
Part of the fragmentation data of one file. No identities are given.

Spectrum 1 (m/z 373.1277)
mz,intensity
91.0183,8
135.0083,18
187.1114,24
323.1277,100
